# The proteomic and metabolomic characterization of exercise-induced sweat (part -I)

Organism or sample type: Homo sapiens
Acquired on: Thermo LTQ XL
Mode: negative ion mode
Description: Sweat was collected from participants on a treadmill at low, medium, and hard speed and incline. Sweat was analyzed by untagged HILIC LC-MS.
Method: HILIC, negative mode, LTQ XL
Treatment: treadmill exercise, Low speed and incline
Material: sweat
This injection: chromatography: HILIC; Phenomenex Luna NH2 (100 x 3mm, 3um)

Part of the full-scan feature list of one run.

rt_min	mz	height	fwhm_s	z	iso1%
0.65	187.098	7.9e4	1	-	-
0.66	132.869	5.9e4	1	-	-
0.66	134.866	5.2e4	1	-	-
0.66	180.034	5.1e4	1	-	-
0.66	110.976	1.2e6	3	-	-
0.67	115.004	6.6e4	3	-	-
0.68	267.120	6.7e4	3	-	-
0.68	195.954	4.3e4	3	-	-
0.68	241.899	3.4e4	2	-	-
0.68	244.941	3.3e4	2	-	-
0.68	222.960	3.2e4	2	-	-
0.68	107.994	1.3e5	3	-	-
0.68	124.984	9.1e4	2	-	-
0.68	112.972	5.9e4	3	-	-
0.68	129.020	3.5e4	2	-	-
0.68	186.798	2.5e4	2	-	-
0.70	146.966	1.2e5	2	-	-
0.71	188.044	2.5e4	2	-	-
0.72	133.992	5.0e4	3	-	-
0.73	240.101	4.8e4	2	-	-
0.74	204.125	1.7e5	6	-	-
0.74	250.130	1.6e5	6	-	-
0.75	247.083	6.1e4	3	-	-
0.75	157.051	4.1e4	2	-	-
0.79	216.962	1.1e5	2	-	-
0.79	218.961	1.0e5	2	-	-
0.79	145.051	5.4e4	3	-	-
0.79	200.032	4.7e4	2	-	-
0.79	137.036	2.4e6	3	1	7
0.79	143.036	9.4e4	3	-	-
0.79	117.020	4.3e4	2	-	-
0.80	126.923	1.8e5	3	-	-
0.80	124.925	1.5e5	3	-	-
0.81	158.018	7.9e4	3	-	-
0.81	173.010	5.4e4	3	-	-
0.82	113.025	7.4e5	4	1	6
0.82	137.025	3.1e6	4	1	7
0.82	157.015	1.3e6	4	-	-
0.82	131.072	7.6e4	2	-	-
0.82	226.998	5.3e4	5	-	-
0.85	128.960	4.1e4	10	-	-
0.86	189.058	1.2e5	1	-	-
0.86	173.010	3.2e4	1	-	-
0.86	103.004	1.4e5	3	-	-
0.87	131.036	2.0e5	2	-	-
0.87	191.022	2.5e4	2	-	-
0.87	166.015	3.1e4	3	-	-
0.87	106.042	3.3e5	1	-	-
0.87	219.052	3.5e4	3	-	-
0.88	100.961	6.5e4	9	-	-
0.88	129.056	3.1e5	4	-	-
0.88	117.056	3.0e5	3	-	-
0.88	257.071	1.3e5	5	-	-
0.88	165.056	5.4e4	3	-	-
0.88	163.061	3.0e4	1	-	-
0.89	135.031	7.7e4	4	-	-
0.90	193.054	5.9e4	3	-	-
0.90	144.992	2.9e4	4	-	-
0.90	209.067	9.0e4	3	-	-
0.91	115.041	4.0e5	2	-	-
0.91	199.038	6.3e4	4	-	-
0.92	171.067	4.8e4	1	-	-
0.92	247.042	4.9e4	6	-	-
0.93	117.020	5.3e6	2	1	4
0.93	189.057	3.5e4	2	-	-
0.96	186.812	2.7e4	2	-	-
0.97	128.960	3.1e4	4	-	-
1.00	103.041	1.5e5	2	-	-
1.05	209.068	3.1e4	3	-	-
1.05	186.812	2.9e4	2	-	-
1.05	217.059	1.1e5	3	-	-
1.05	202.109	9.6e4	4	-	-
1.05	128.960	4.3e4	4	-	-
1.07	253.035	3.5e4	4	-	-
1.08	151.027	2.6e4	4	-	-
1.10	205.024	7.3e4	3	-	-
1.11	221.011	3.2e4	2	-	-
1.13	137.036	1.4e7	3	1	6
1.13	183.042	1.7e6	3	-	-
1.14	184.045	1.3e5	4	-	-
1.15	188.046	1.0e5	3	-	-
1.15	175.010	1.5e5	3	-	-
1.16	186.046	4.1e5	3	-	-
1.16	173.013	4.5e5	4	-	-
1.16	221.013	1.7e5	3	-	-
1.17	188.093	2.1e5	3	-	-
1.17	224.070	7.3e4	1	-	-
1.18	227.068	1.5e6	2	1	7
1.19	135.031	1.3e7	5	1	5
1.19	195.812	2.8e5	3	-	-
1.19	199.806	2.2e5	2	-	-
1.19	186.791	1.2e5	1	-	-
1.19	197.809	3.6e5	3	-	-
1.20	179.057	7.6e6	3	1	6
1.21	106.042	3.0e5	7	-	-
1.21	187.042	1.7e6	2	-	-
1.21	186.046	3.8e5	2	-	-
1.22	186.804	9.2e4	1	-	-
1.22	188.045	1.1e5	2	-	-
1.23	125.002	3.6e6	4	-	-
